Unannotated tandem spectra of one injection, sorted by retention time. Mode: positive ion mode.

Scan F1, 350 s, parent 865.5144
mz: 136.075 150.125 152.156 171.138 172.138 199.134 215.128 227.197 242.143 245.100 299.246 321.242 383.215 385.168 390.262 525.273 635.265 861.571 862.574 863.410 863.529 865.510
Height: 2.5 5.0 2.6 13.8 3.7 3.4 4.7 3.7 3.3 2.5 2.6 2.5 3.3 2.6 2.5 3.3 2.9 8.1 4.5 3.6 4.7 100.0

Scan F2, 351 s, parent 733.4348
mz: 89.058 133.086 158.097 171.140 187.151 198.125 215.122 217.133 241.180 253.194 273.244 281.249 313.213 314.228 431.276 519.286 589.317 625.849 729.488 730.486 731.514 733.434
Height: 2.0 2.6 1.5 1.8 1.3 1.4 3.1 1.6 1.3 2.0 1.2 2.0 1.9 1.1 1.3 1.4 1.9 1.3 1.9 3.5 4.3 100.0

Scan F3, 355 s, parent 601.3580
mz: 85.100 89.057 95.086 133.085 161.134 209.084 213.061 213.187 214.192 221.137 271.095 407.285 439.275 525.306 567.347 583.415 584.413 598.358 598.406 598.446 599.447 601.356
Height: 5.1 21.5 4.0 6.0 3.9 3.9 3.8 78.9 13.7 7.6 4.9 5.6 5.5 3.9 4.5 11.1 7.9 9.6 6.1 9.0 10.5 100.0

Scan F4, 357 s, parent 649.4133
mz: 120.086 130.968 155.009 164.118 217.966 223.078 274.149 355.250 356.150 415.177 454.269 472.354 503.904 531.332 533.312 645.424 645.830 646.418 646.482 647.348 647.431 649.411
Height: 5.3 2.8 4.5 3.6 2.6 3.2 3.0 2.8 2.8 2.8 3.4 3.4 3.4 3.0 6.1 4.0 2.7 37.2 2.8 2.9 34.4 100.0

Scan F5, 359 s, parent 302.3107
mz: 81.070 91.052 95.084 109.108 110.069 133.054 134.072 149.130 203.087 205.115 223.183 242.242 254.283 263.910 266.285 267.288 282.280 283.286 284.296 285.266 285.296 302.307
Height: 18.1 5.3 12.6 9.7 5.8 7.0 6.5 6.3 6.0 5.8 8.0 8.2 21.0 8.2 17.6 7.5 22.0 29.0 100.0 11.1 24.6 84.5

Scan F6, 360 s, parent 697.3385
mz: 101.062 154.944 173.131 199.173 227.205 256.212 305.168 335.171 455.278 516.308 517.270 577.287 577.319 578.307 635.347 636.332 636.368 637.321 646.036 693.431 695.360 697.347
Height: 8.6 8.0 11.8 13.0 14.1 6.9 10.9 7.1 17.7 7.4 14.7 11.1 15.1 8.4 20.0 9.0 8.4 15.3 8.0 7.8 86.8 100.0

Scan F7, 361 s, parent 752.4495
mz: 148.118 163.151 171.143 173.119 176.104 179.050 205.015 219.163 253.201 265.190 484.288 513.276 513.359 560.403 570.373 633.340 693.345 748.969 749.413 749.487 750.795 752.443
Height: 13.1 13.1 27.6 22.1 11.0 11.4 13.4 11.0 15.2 15.5 11.4 15.5 11.7 11.4 12.1 20.0 22.1 14.5 17.9 26.2 11.4 100.0

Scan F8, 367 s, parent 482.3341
mz: 89.059 95.064 123.050 177.109 177.132 199.169 200.171 213.102 225.148 227.195 343.154 344.181 349.267 360.142 419.203 419.245 437.310 453.201 466.334 479.248 480.290 482.332
Height: 4.0 2.7 2.7 5.0 2.5 100.0 12.1 3.6 2.7 2.8 3.2 2.6 2.6 2.5 2.7 2.8 5.7 3.1 2.9 2.8 4.2 15.8

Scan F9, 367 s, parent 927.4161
mz: 133.088 171.117 177.114 193.131 243.120 250.168 305.225 476.520 507.273 565.315 567.289 627.328 747.347 807.385 808.374 867.410 868.416 871.522 895.667 923.564 925.430 927.420
Height: 11.9 8.3 9.8 7.4 7.8 8.2 10.8 8.0 9.1 15.2 8.9 12.2 6.7 8.7 8.0 22.3 9.8 7.0 6.9 11.1 27.8 100.0

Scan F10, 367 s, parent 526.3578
mz: 86.104 89.061 133.089 144.080 147.116 199.168 200.173 203.177 227.204 228.204 275.114 289.169 314.152 328.207 403.248 439.252 463.265 465.265 523.297 524.323 524.825 526.360
Height: 5.4 10.1 16.7 8.5 7.2 100.0 9.8 6.0 6.3 13.5 7.3 7.5 5.7 5.4 5.8 11.5 7.9 13.0 11.7 7.5 11.1 44.7

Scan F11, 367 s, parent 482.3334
mz: 85.102 87.045 89.061 121.064 121.100 177.110 189.110 197.145 199.172 200.174 206.106 227.194 292.130 361.246 419.256 425.338 445.355 461.266 465.292 479.259 480.293 482.335
Height: 2.6 2.7 3.3 6.2 4.2 2.4 2.4 2.5 100.0 5.5 3.1 3.2 2.7 5.0 2.7 3.1 2.5 2.6 2.7 4.7 3.1 26.8

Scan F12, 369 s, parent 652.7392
mz: 85.102 87.044 89.059 117.090 124.079 133.086 134.090 166.093 177.114 221.138 227.205 247.204 254.149 298.168 309.181 495.257 647.390 649.424 650.397 650.751 651.086 652.730
Height: 27.1 21.6 100.0 15.1 14.9 37.2 21.4 14.3 48.3 24.0 38.6 14.3 17.9 18.7 15.1 27.3 16.4 23.5 20.4 18.3 34.0 73.9

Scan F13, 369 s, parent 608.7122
mz: 89.059 121.065 133.087 144.076 166.092 177.112 188.102 199.127 210.119 221.139 227.201 232.130 243.151 247.206 255.228 291.235 407.203 451.229 601.712 606.719 607.062 608.709
Height: 90.6 35.9 100.0 26.8 21.6 64.8 24.1 17.5 17.0 26.9 72.3 18.2 18.0 25.0 17.6 27.0 18.5 22.5 16.8 35.4 47.3 68.7

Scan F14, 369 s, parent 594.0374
mz: 80.053 85.101 89.059 121.066 127.148 131.069 133.086 144.078 165.093 166.090 177.115 188.102 199.128 221.139 227.201 247.205 451.233 586.374 591.363 592.042 592.346 594.029
Height: 16.8 35.3 67.3 24.8 18.8 22.1 100.0 23.4 18.7 20.9 41.7 20.3 16.2 28.6 70.7 17.2 18.9 24.0 29.6 29.5 37.8 40.1

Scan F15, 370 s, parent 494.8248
mz: 89.059 133.086 177.114 183.174 188.103 210.120 227.201 228.205 232.132 254.143 486.308 486.811
Height: 11.6 11.3 8.0 5.4 2.9 2.6 100.0 15.8 3.2 2.6 3.1 2.1

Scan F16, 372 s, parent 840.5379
mz: 227.202 228.205 639.358 836.583 840.539
Height: 3.6 2.4 2.6 2.3 100.0

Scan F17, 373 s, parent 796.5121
mz: 227.201 228.205 595.330 792.558 796.512
Height: 2.6 2.2 2.6 1.9 100.0

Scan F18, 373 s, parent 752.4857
mz: 227.201 228.204 551.302 752.486
Height: 2.0 1.4 2.9 100.0

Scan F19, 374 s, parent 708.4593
mz: 507.277 708.459
Height: 2.4 100.0

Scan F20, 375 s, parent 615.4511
mz: 89.059 133.086 177.113 227.202 228.205 597.422 598.425 615.451
Height: 3.6 5.8 2.6 100.0 16.2 18.8 6.0 18.8

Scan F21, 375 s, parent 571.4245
mz: 89.060 133.086 227.202 228.205 553.396 554.399 571.425
Height: 4.2 4.2 100.0 17.8 14.3 4.8 8.7

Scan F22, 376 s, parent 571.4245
mz: 89.060 133.086 227.202 228.205 553.396 554.398 571.425
Height: 3.7 3.5 100.0 17.3 17.5 5.7 10.3

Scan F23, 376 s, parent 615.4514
mz: 89.060 133.086 177.112 227.202 228.205 553.396 597.421 598.426 615.451
Height: 4.6 5.2 2.1 100.0 17.9 3.3 10.9 4.4 11.4

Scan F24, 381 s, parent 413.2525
mz: 82.993 129.102 149.099 151.074 153.120 159.115 181.048 200.174 233.066 234.194 271.157 295.157 296.165 309.278 311.312 328.086 339.266 351.177 394.315 411.312 411.361 413.249
Height: 1.8 1.4 1.7 1.8 1.4 1.4 1.6 1.8 1.7 1.5 2.6 4.5 1.4 2.2 2.9 2.3 2.1 1.7 1.9 2.1 3.9 100.0

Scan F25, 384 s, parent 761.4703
mz: 133.087 175.093 184.073 199.172 200.171 215.128 216.131 227.201 228.204 291.234 309.281 339.269 363.155 463.252 573.352 589.299 705.435 729.332 757.514 759.413 759.488 761.466
Height: 3.3 1.6 1.9 4.0 2.0 2.8 1.7 3.7 1.7 1.6 3.3 1.7 1.9 2.5 2.1 1.8 2.3 1.6 1.9 3.6 30.7 100.0

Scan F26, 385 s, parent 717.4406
mz: 87.043 89.058 147.081 159.117 187.148 199.161 203.129 227.201 283.245 309.283 325.277 355.267 463.301 529.341 661.418 697.485 701.411 714.456 715.460 715.533 715.935 717.444
Height: 3.6 1.4 3.1 1.6 2.5 2.4 1.5 4.8 1.5 4.5 2.3 1.8 1.4 1.5 2.3 1.4 1.7 2.2 37.2 3.0 2.1 100.0

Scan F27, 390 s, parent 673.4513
mz: 87.043 89.060 133.085 177.115 227.194 228.204 243.153 247.205 309.278 310.287 321.264 325.270 326.279 375.200 451.314 452.234 670.391 670.500 671.354 671.426 671.488 673.448
Height: 2.3 3.5 2.1 4.0 2.7 1.9 2.4 2.1 2.4 2.5 2.0 2.7 3.4 2.3 3.8 1.9 2.3 5.3 2.0 4.0 2.6 100.0

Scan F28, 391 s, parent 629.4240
mz: 121.064 133.086 159.122 177.105 185.129 191.106 199.164 203.173 235.819 247.210 257.222 310.281 326.278 331.178 605.452 626.359 626.411 626.465 626.887 626.925 627.388 629.421
Height: 3.5 2.5 2.2 2.9 2.6 4.0 2.6 2.5 2.4 2.7 2.5 4.3 4.6 3.0 2.7 2.4 2.9 2.7 3.5 3.1 3.0 100.0

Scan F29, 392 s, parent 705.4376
mz: 133.088 143.106 171.139 172.005 177.116 227.202 236.178 325.272 361.247 393.253 616.690 643.405 649.446 650.463 673.460 674.453 687.443 702.413 702.498 703.436 703.519 705.440
Height: 2.4 4.8 3.7 3.2 2.8 13.7 2.1 2.5 3.7 2.1 2.4 2.9 2.3 3.9 3.1 2.2 3.2 2.8 8.9 9.2 3.0 100.0

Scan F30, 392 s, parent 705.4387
mz: 79.052 133.086 171.137 172.136 177.111 185.129 219.117 227.201 228.210 243.223 353.752 403.291 409.241 524.328 561.321 673.419 673.457 674.098 702.502 703.429 703.503 705.437
Height: 2.1 1.6 1.4 1.5 2.5 1.9 1.8 3.6 2.3 1.6 1.4 3.4 1.4 1.8 1.7 1.6 2.4 1.4 6.0 11.8 4.0 100.0

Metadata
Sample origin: Homo sapiens
MS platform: maXis
Preparation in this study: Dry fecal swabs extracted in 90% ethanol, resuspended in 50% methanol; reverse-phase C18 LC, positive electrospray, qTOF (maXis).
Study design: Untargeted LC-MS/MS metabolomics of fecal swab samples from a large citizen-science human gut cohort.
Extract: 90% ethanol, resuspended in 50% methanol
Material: feces
Clinical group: healthy
Title: AmericanGut3K dataset
